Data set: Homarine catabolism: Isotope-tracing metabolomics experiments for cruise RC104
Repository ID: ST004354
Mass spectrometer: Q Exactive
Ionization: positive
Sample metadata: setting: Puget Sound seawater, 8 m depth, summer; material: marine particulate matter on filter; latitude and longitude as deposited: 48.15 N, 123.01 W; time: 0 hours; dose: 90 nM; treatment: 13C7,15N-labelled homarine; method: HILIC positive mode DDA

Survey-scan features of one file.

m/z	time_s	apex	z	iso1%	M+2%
314.001	506	1.3e4	-	-	-
93.058	506	8.2e3	-	-	-
165.030	506	7.5e3	-	-	-
144.065	506	7.5e3	-	-	-
262.144	506	6.6e3	-	-	-
195.974	508	2.1e4	-	-	-
185.077	508	2.0e4	-	-	-
137.636	508	1.8e4	-	-	-
138.475	508	1.6e4	-	-	-
220.990	508	8.7e3	-	-	-
229.199	508	8.6e3	-	-	-
174.124	508	8.4e3	-	-	-
143.030	508	7.9e3	-	-	-
86.080	508	6.6e3	-	-	-
199.105	509	1.4e4	-	-	-
159.092	509	1.4e4	-	-	-
239.985	509	1.4e4	-	-	-
585.441	509	9.6e3	-	-	-
222.112	509	9.2e3	-	-	-
180.111	509	8.6e3	-	-	-
266.955	509	8.0e3	-	-	-
155.982	510	2.6e4	-	-	-
219.989	510	2.1e4	-	-	-
292.722	510	1.7e4	-	-	-
253.965	510	1.1e4	-	-	-
265.049	510	7.8e3	-	-	-
240.998	510	7.7e3	-	-	-
202.918	512	1.4e4	-	-	-
96.958	512	9.1e3	-	-	-
223.021	512	8.4e3	-	-	-
202.921	512	7.1e3	-	-	-
267.976	513	1.5e4	-	-	-
199.006	513	9.6e3	-	-	-
186.112	513	8.8e3	-	-	-
245.968	513	8.5e3	-	-	-
187.126	513	8.4e3	-	-	-
169.097	513	7.3e3	-	-	-
140.021	515	3.1e4	-	-	-
231.983	515	1.4e4	-	-	-
270.148	515	1.1e4	-	-	-
143.066	515	9.0e3	-	-	-
236.953	515	9.0e3	-	-	-
266.083	515	7.3e3	-	-	-
226.021	515	7.2e3	-	-	-
144.078	516	4.4e4	-	-	-
199.041	516	3.7e4	1	24	25
163.033	516	3.6e4	-	-	-
317.134	516	3.5e4	-	-	-
239.021	516	2.7e4	-	-	-
180.124	516	2.0e4	-	-	-
269.010	516	1.9e4	-	-	-
223.986	516	1.5e4	-	-	-
238.988	516	1.4e4	-	-	-
303.959	516	1.2e4	-	-	-
114.055	516	1.1e4	-	-	-
396.394	516	1.1e4	-	-	-
88.040	516	9.8e3	-	-	-
355.368	516	9.6e3	-	-	-
157.170	516	9.2e3	-	-	-
239.964	516	9.1e3	-	-	-
396.970	516	8.7e3	-	-	-
182.031	517	4.3e4	-	-	-
237.987	517	3.3e4	-	-	-
100.040	517	3.1e4	-	-	-
165.064	517	2.3e4	-	-	-
84.058	517	2.1e4	-	-	-
418.291	517	1.9e4	-	-	-
227.018	517	1.3e4	-	-	-
161.999	517	1.1e4	-	-	-
240.022	517	1.0e4	-	-	-
222.952	517	9.5e3	-	-	-
179.104	517	9.3e3	-	-	-
266.074	517	8.7e3	-	-	-
136.946	517	8.5e3	-	-	-
328.977	517	7.0e3	-	-	-
159.076	519	2.4e4	-	-	-
179.997	519	1.4e4	-	-	-
163.098	519	1.3e4	-	-	-
140.004	519	1.2e4	-	-	-
215.088	519	1.1e4	-	-	-
259.008	519	9.1e3	-	-	-
165.139	519	8.6e3	-	-	-
137.107	519	8.4e3	-	-	-
272.142	519	8.0e3	-	-	-
307.956	519	8.0e3	-	-	-
225.020	520	3.1e4	-	-	-
437.996	520	1.2e4	-	-	-
241.019	520	1.1e4	-	-	-
226.180	520	1.1e4	-	-	-
148.039	520	1.0e4	-	-	-
184.057	520	9.5e3	-	-	-
84.045	520	8.0e3	-	-	-
109.101	520	6.9e3	-	-	-
176.105	522	1.7e4	-	-	-
375.879	522	7.7e3	-	-	-
206.102	522	7.5e3	-	-	-
153.139	522	7.3e3	-	-	-
190.050	522	6.8e3	-	-	-
197.114	523	4.2e4	-	-	-
185.092	523	1.8e4	-	-	-
159.157	523	1.6e4	-	-	-
204.087	523	1.3e4	-	-	-
236.180	523	1.1e4	-	-	-
212.074	523	9.4e3	-	-	-
142.640	523	8.9e3	-	-	-
143.525	523	8.7e3	-	-	-
195.122	523	7.6e3	-	-	-
170.117	524	3.3e4	-	-	-
206.139	524	2.8e4	-	-	-
224.948	524	1.6e4	-	-	-
176.143	524	6.6e3	-	-	-
102.092	526	4.6e4	-	-	-
221.084	526	4.2e4	-	-	-
167.068	526	3.1e4	-	-	-
181.121	526	2.4e4	-	-	-
208.170	526	1.3e4	-	-	-
172.133	526	1.1e4	-	-	-
103.051	526	1.1e4	-	-	-
154.086	526	9.8e3	-	-	-
149.094	526	9.1e3	-	-	-
165.924	526	8.5e3	-	-	-
138.027	526	7.7e3	-	-	-
126.895	527	3.3e4	-	-	-
124.897	527	2.8e4	-	-	-
165.064	527	2.7e4	-	-	-
121.040	527	1.7e4	-	-	-
168.066	527	1.6e4	-	-	-
198.112	527	1.0e4	-	-	-
224.164	527	8.6e3	-	-	-
167.922	527	8.4e3	-	-	-
183.922	527	7.8e3	-	-	-
222.133	527	7.7e3	-	-	-
286.864	528	1.4e4	-	-	-
84.081	528	1.1e4	-	-	-
351.741	528	8.7e3	-	-	-
147.973	528	8.4e3	-	-	-
186.196	528	8.3e3	-	-	-
159.065	528	7.5e3	-	-	-
81.045	530	4.6e4	-	-	-
281.908	530	2.9e4	-	-	-
395.759	530	2.1e4	-	-	-
84.058	530	1.9e4	-	-	-
248.990	530	1.9e4	-	-	-
183.062	530	1.3e4	-	-	-
275.175	530	1.1e4	-	-	-
196.097	530	9.0e3	-	-	-
127.087	530	8.9e3	-	-	-
159.030	530	8.3e3	-	-	-
199.169	530	8.1e3	-	-	-
427.786	530	6.9e3	-	-	-
397.756	531	3.5e4	-	-	-
153.054	531	2.6e4	-	-	-
188.128	531	2.6e4	-	-	-
399.754	531	2.3e4	-	-	-
135.030	531	1.5e4	-	-	-
234.185	531	1.4e4	-	-	-
246.992	531	1.4e4	-	-	-
200.933	531	1.4e4	-	-	-
310.890	531	1.3e4	-	-	-
163.109	531	9.8e3	-	-	-
402.712	531	9.7e3	-	-	-
142.123	531	9.6e3	-	-	-
193.133	531	8.8e3	-	-	-
150.027	531	8.8e3	-	-	-
110.035	531	8.7e3	-	-	-
192.175	531	8.2e3	-	-	-
300.804	531	8.2e3	-	-	-
332.185	531	7.6e3	-	-	-
172.110	531	7.4e3	-	-	-
158.096	531	6.8e3	-	-	-
401.752	531	6.7e3	-	-	-
184.956	533	4.7e4	1	16	-
173.047	533	3.6e4	-	-	-
174.039	533	2.8e4	-	-	-
114.987	533	1.6e4	-	-	-
438.783	533	1.1e4	-	-	-
344.788	533	1.0e4	-	-	-
179.073	533	8.7e3	-	-	-
298.806	533	8.3e3	-	-	-
77.039	533	7.2e3	-	-	-
436.785	533	7.2e3	-	-	-
283.906	534	4.8e4	1	18	64
116.985	534	1.6e4	-	-	-
445.736	534	1.0e4	-	-	-
134.096	534	9.7e3	-	-	-
153.041	534	9.1e3	-	-	-
123.055	534	6.9e3	-	-	-
243.958	535	2.9e4	-	-	-
95.050	535	2.0e4	-	-	-
242.880	535	1.5e4	-	-	-
202.931	535	1.2e4	-	-	-
213.094	535	1.2e4	-	-	-
244.878	535	8.2e3	-	-	-
244.202	535	7.9e3	-	-	-
436.269	535	6.8e3	-	-	-
272.142	535	6.6e3	-	-	-
265.138	537	4.0e4	-	-	-
139.073	537	2.9e4	-	-	-
202.966	537	2.0e4	-	-	-
339.832	537	1.9e4	-	-	-
